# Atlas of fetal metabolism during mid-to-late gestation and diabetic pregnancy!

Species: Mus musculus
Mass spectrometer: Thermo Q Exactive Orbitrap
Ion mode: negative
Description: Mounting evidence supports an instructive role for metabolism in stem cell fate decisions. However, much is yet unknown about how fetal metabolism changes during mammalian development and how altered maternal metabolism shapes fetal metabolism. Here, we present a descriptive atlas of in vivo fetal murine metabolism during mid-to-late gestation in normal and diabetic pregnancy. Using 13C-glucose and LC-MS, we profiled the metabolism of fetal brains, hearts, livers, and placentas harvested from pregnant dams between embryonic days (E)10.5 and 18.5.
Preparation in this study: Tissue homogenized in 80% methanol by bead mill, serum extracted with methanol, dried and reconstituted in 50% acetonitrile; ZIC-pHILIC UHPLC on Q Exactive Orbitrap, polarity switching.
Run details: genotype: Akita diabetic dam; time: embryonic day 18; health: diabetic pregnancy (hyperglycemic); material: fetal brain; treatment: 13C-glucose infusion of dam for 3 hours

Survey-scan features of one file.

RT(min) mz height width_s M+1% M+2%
2.08 904.548 2.0e4 32 - -
2.13 182.954 6.6e4 39 - -
2.13 182.929 3.4e4 62 - -
2.13 93.033 3.1e4 122 - -
2.13 166.045 2.7e4 32 - -
2.19 178.049 2.0e5 35 - -
2.19 115.038 2.0e5 81 - -
2.19 237.090 1.0e5 71 - -
2.19 179.010 8.4e4 22 - -
2.19 158.080 8.0e4 48 - -
2.19 184.966 4.3e4 13 - -
2.19 178.016 3.5e4 23 - -
2.19 242.005 3.0e4 16 - -
2.19 231.133 2.9e4 52 - -
2.19 126.000 2.6e4 32 - -
2.19 234.079 2.0e4 23 - -
2.25 91.020 1.6e5 32 - -
2.25 206.138 1.7e4 26 - -
2.30 118.049 5.1e4 83 - -
2.30 149.026 4.1e4 35 - -
2.30 188.033 4.0e4 49 - -
2.30 154.035 1.5e4 55 - -
2.30 186.075 1.3e4 75 - -
2.35 296.080 7.4e4 32 17 -
2.35 232.117 3.6e4 52 - -
2.35 121.021 3.0e4 29 - -
2.35 121.017 2.6e4 39 - -
2.35 168.056 2.2e4 265 - -
2.35 126.054 1.6e4 145 - -
2.35 253.079 1.5e4 68 - -
2.40 121.042 8.6e4 26 - -
2.40 121.032 7.3e4 35 - -
2.40 121.033 2.9e4 32 - -
2.40 77.038 2.6e4 29 - -
2.40 252.035 2.0e4 32 - -
2.40 280.315 1.8e4 19 - -
2.40 230.984 1.4e4 116 - -
2.40 112.997 1.3e4 120 - -
2.45 188.984 1.4e5 16 - -
2.45 121.031 5.0e4 29 - -
